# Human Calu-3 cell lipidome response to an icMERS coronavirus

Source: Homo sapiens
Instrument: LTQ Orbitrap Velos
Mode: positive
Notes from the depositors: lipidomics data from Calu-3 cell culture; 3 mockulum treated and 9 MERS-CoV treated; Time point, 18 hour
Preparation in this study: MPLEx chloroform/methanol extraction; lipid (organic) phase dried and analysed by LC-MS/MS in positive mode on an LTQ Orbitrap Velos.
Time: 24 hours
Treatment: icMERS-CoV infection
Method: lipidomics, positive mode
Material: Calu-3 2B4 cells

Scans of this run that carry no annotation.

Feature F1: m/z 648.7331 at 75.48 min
strong (>30%): 648.7358
weak (<5%): 648.4050 648.4559 648.5001 648.5411

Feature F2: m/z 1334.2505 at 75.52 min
strong (>30%): 1316.3757 1317.3778
medium (5-30%): 479.3867 722.6680 1160.1361 1235.2297 1262.3064 1271.3706 1274.2861 1315.4246

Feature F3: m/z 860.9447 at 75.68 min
strong (>30%): 184.0727 300.3250 356.3872 860.9494
medium (5-30%): 185.0764 282.3145 296.3302 338.3770 352.3924 842.9384

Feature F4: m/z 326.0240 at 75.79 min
strong (>30%): 224.9781 266.0049 266.9883
medium (5-30%): 222.9931 223.9774
weak (<5%): 248.9727 265.0036

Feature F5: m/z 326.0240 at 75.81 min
strong (>30%): 265.9492 266.9935 307.1814 308.2757
medium (5-30%): 265.0022 268.1795 283.2601 290.2050 291.2719 309.2487

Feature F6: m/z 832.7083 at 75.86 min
strong (>30%): 183.9709
medium (5-30%): 355.1091 561.5851 773.5668 814.7463 815.7413
weak (<5%): 535.5180 747.5777 772.5543 796.8486

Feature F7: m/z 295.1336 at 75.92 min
strong (>30%): 277.1636
medium (5-30%): 178.9853 207.1554 221.0833 235.1070 237.0732 249.2571 253.1597 259.2242 278.1319

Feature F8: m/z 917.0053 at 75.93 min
strong (>30%): 184.0731 253.7889 389.6758 482.5275 498.9877 617.5446 618.6437 750.5714 837.0212 917.0160

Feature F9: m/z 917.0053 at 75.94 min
strong (>30%): 898.8524 899.9123
medium (5-30%): 783.6795 831.9087 842.7946 856.8689 858.0101 859.1129 859.8409 881.9866

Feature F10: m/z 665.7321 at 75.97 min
strong (>30%): 665.7329
medium (5-30%): 352.3922 353.3955 646.7200 647.7241
weak (<5%): 338.3763 339.3779 356.3872 357.3907

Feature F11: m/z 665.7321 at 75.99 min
strong (>30%): 609.4895 647.8044
medium (5-30%): 352.4334 553.4410 607.7509 608.5468 646.8611 648.7502
weak (<5%): 552.4614 610.4727

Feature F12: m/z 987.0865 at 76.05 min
strong (>30%): 687.7791 968.9037 969.9752
medium (5-30%): 576.4913 603.7462 659.6855 782.7259 926.7196 927.6998 943.6970

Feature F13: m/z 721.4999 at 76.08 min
strong (>30%): 184.0726
medium (5-30%): 185.0760 356.3858 357.3916
weak (<5%): 124.9995 300.3253 301.1024 338.3769 625.6670 702.7906

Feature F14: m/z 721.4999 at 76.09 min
strong (>30%): 356.4227 357.4013 703.6838
medium (5-30%): 183.9799 661.4179 663.2948 702.8585 704.6416
weak (<5%): 662.3133 679.6249

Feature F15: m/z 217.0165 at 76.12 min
strong (>30%): 157.0246 173.0278 198.9769
medium (5-30%): 59.0510 129.0339 155.0164 157.9378 175.0954
weak (<5%): 115.0785 159.1814

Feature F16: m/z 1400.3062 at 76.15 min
strong (>30%): 1383.2997
medium (5-30%): 818.9044 1227.1921 1301.3441 1382.2639
weak (<5%): 407.4258 421.4060 886.8228 955.0234 1029.0747

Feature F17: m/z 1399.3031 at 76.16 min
strong (>30%): 1382.3190
medium (5-30%): 1226.2198
weak (<5%): 557.6888 599.6279 613.6339 885.9913 1022.0295 1090.2135 1232.1740 1300.3132

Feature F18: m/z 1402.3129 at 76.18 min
strong (>30%): 1385.3173
medium (5-30%): 1342.3068 1344.3470 1383.6021 1384.4033
weak (<5%): 1228.5510 1316.7828 1317.5707 1358.6232 1374.5834

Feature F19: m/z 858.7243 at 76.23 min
strong (>30%): 183.9973
medium (5-30%): 622.8336 841.0050
weak (<5%): 504.4316 784.8668 798.7490 799.6682 800.6919 828.3395 841.8118

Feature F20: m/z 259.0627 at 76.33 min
strong (>30%): 217.1008 241.1644
medium (5-30%): 157.0407 185.1239 198.1759 201.2585 203.1547 231.2890 240.2534 242.2173

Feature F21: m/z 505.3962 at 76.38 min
strong (>30%): 447.3214 487.4406 488.3906
medium (5-30%): 417.3922 429.4048 443.4892 445.2787 446.3040 469.3304 496.7873

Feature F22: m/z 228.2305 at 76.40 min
strong (>30%): 128.0874 168.0910 182.0332 210.0831 211.1135
medium (5-30%): 169.0646 169.9571 186.0878 192.2338 193.0983

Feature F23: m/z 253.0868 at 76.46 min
strong (>30%): 192.9942 211.0098 235.1665
medium (5-30%): 59.0480 138.0486 169.0368 178.1686 195.0266 196.1529 236.1578

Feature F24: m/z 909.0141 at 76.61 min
strong (>30%): 184.0727
medium (5-30%): 283.0183 400.9948 605.5460 625.5186 627.5271 674.9489
weak (<5%): 146.9815 398.9965 607.5635

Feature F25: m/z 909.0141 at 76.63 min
strong (>30%): 627.5903 850.9376
medium (5-30%): 606.6446 607.6194 625.4885 626.5174 823.6450 824.6061 849.6627 891.7400

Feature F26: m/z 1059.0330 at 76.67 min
strong (>30%): 1042.0461
medium (5-30%): 759.8721 922.9973 973.8474 996.8483 998.9128 999.8809 1000.8594 1040.9380 1050.4237

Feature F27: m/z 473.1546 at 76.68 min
strong (>30%): 195.0354 237.0821 417.2176
medium (5-30%): 103.0749 267.1185 361.1556
weak (<5%): 116.9674 135.1178 211.0886 315.0050

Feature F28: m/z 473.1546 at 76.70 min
strong (>30%): 237.0479 417.2726
medium (5-30%): 195.0368 413.2931 415.2564 454.3867 455.4049 456.2991
weak (<5%): 385.2936 399.3011

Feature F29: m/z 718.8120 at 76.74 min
strong (>30%): 718.8135
medium (5-30%): 184.0728

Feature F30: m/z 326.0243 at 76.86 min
strong (>30%): 224.9781 266.0049 266.9883
medium (5-30%): 223.9774
weak (<5%): 222.9931 248.9724 265.0039

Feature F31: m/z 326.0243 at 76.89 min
strong (>30%): 266.0139 267.0760 307.2169 308.2022
medium (5-30%): 251.1532 252.2025 268.1787 283.2258 284.2058 309.1903

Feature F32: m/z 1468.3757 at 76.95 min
strong (>30%): 1451.3539
medium (5-30%): 646.7679 654.6912 753.9480 776.8577 876.4674 1408.1669 1420.6165 1450.2031 1454.4993

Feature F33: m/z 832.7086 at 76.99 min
strong (>30%): 183.9404
medium (5-30%): 184.9154 747.7726 772.6422 773.5281 774.5692 814.7864 815.8129
weak (<5%): 355.0636 789.4695

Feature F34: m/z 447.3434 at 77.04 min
strong (>30%): 141.0564 289.1150 307.1871
medium (5-30%): 85.0666 99.0592 148.9677 429.4515
weak (<5%): 287.1384 287.9999 387.2445

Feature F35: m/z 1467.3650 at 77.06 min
strong (>30%): 815.8890 1449.3820 1450.3948
medium (5-30%): 529.3700 803.8857 877.6637 1158.8585 1164.1877 1351.5208 1431.4768

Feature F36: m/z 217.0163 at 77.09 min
strong (>30%): 155.1352 157.0770 173.1197 199.1314
medium (5-30%): 59.0865 135.1001 157.9785 175.1167
weak (<5%): 129.0494 143.1142

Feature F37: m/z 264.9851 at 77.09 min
strong (>30%): 222.9760 264.9858
medium (5-30%): 221.9920 223.9775 247.2412
weak (<5%): 95.0850 97.1007 109.1007 149.1323 247.9711

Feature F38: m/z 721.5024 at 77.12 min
strong (>30%): 184.0726 520.5801
medium (5-30%): 185.0765 254.2836 282.3144 286.3092 310.3451 338.3770 521.5818 548.6107

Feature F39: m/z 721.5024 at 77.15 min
strong (>30%): 184.0217 520.7386 521.6547 548.8000 550.7741 661.5820 685.7540 702.7777 703.6077 704.5630

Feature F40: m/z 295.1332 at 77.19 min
strong (>30%): 277.1758
medium (5-30%): 137.0019 179.0257 207.1100 235.1087 236.9891 249.1917 267.2225 276.2336 278.2067

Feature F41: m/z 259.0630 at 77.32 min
strong (>30%): 217.1872 240.1765 241.1685
medium (5-30%): 156.8730 185.1298 199.1330 201.1286 212.9636 216.1353 242.1859

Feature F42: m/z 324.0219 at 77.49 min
strong (>30%): 264.0024 264.9863
medium (5-30%): 222.9759
weak (<5%): 179.0260 238.9990

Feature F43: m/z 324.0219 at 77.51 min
strong (>30%): 263.9955 265.0222 305.3408 306.2218 307.2697
medium (5-30%): 178.9970 239.0019 263.1304 266.1478 282.1392

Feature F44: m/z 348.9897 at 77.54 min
strong (>30%): 116.9673 121.0994 123.1159 184.9847 224.8851 246.9630 251.3144 258.1456 288.9795 331.2497

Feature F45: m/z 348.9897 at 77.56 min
strong (>30%): 331.2983
medium (5-30%): 137.1024 233.1188 267.0421 289.2358 291.1818 305.3475 307.1534 330.3627 332.3497

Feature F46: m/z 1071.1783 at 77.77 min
strong (>30%): 985.6824 1010.9640 1053.2245 1054.1733
medium (5-30%): 986.6265 1011.7397 1013.6947 1027.1165 1035.0381 1052.5039

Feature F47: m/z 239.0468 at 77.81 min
strong (>30%): 116.9675 117.9708 138.0000 161.9998 179.0264 180.9943 196.0389 197.0400
medium (5-30%): 182.1532 195.0355

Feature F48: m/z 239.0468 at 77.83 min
strong (>30%): 179.0160 196.0226 197.0271 221.1817
medium (5-30%): 133.0001 181.1499 182.1366 195.0338 222.1267
weak (<5%): 124.1177

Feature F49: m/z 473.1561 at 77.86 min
strong (>30%): 195.0355 237.0823 417.2175
medium (5-30%): 103.0749 104.9918 116.9668 361.1556
weak (<5%): 181.0833 209.0775 399.1999

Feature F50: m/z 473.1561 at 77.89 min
strong (>30%): 237.0266 417.2631
medium (5-30%): 194.9896 412.7300 413.3321 415.1621 454.3936 455.3895 456.3398
weak (<5%): 437.5118

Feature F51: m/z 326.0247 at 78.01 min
strong (>30%): 224.9781 266.0050 266.9884
medium (5-30%): 223.9775
weak (<5%): 222.9930 248.9729

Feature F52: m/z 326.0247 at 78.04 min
strong (>30%): 266.0087 308.1675
medium (5-30%): 181.0323 265.1868 267.0426 268.0912 284.1431 307.1937 309.1953
weak (<5%): 251.2144

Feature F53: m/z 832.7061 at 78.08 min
strong (>30%): 184.0067 300.3353
medium (5-30%): 355.1536 561.5757 747.5682 772.8777 773.6478 774.7291 814.7540 815.7751

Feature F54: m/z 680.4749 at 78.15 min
strong (>30%): 620.7098 622.8828 624.3732 662.5930 663.5411
medium (5-30%): 595.0164 620.0306 621.5069 636.3737 644.7308

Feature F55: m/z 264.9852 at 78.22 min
strong (>30%): 222.9759 264.9859
medium (5-30%): 221.9919 223.9774 247.2411
weak (<5%): 95.0850 97.1005 109.1007 135.1164 247.9706

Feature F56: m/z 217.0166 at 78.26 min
strong (>30%): 157.0304 173.0526
medium (5-30%): 114.9238 147.1362 155.0763 175.0888 198.2408 199.1378
weak (<5%): 110.9466 159.0711

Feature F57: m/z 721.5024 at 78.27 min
strong (>30%): 184.0726
medium (5-30%): 185.0764 400.9945
weak (<5%): 91.9663 101.0978 140.9626 183.9073 208.8449 287.2257 464.9476

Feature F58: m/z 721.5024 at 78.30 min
strong (>30%): 184.0593 661.4489 663.4906 703.6912 704.7059
medium (5-30%): 597.7036 636.3499 637.3473 662.4412 685.7366

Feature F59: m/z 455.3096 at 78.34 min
strong (>30%): 395.1764 397.1984 437.2679 438.3948
medium (5-30%): 281.1506 323.1581 325.2113 367.3535 371.0951 373.1465

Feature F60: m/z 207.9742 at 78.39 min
strong (>30%): 148.0801 151.0274 164.2047 165.0623 166.0915 166.9801 179.2015 180.1523 190.0446 191.1919
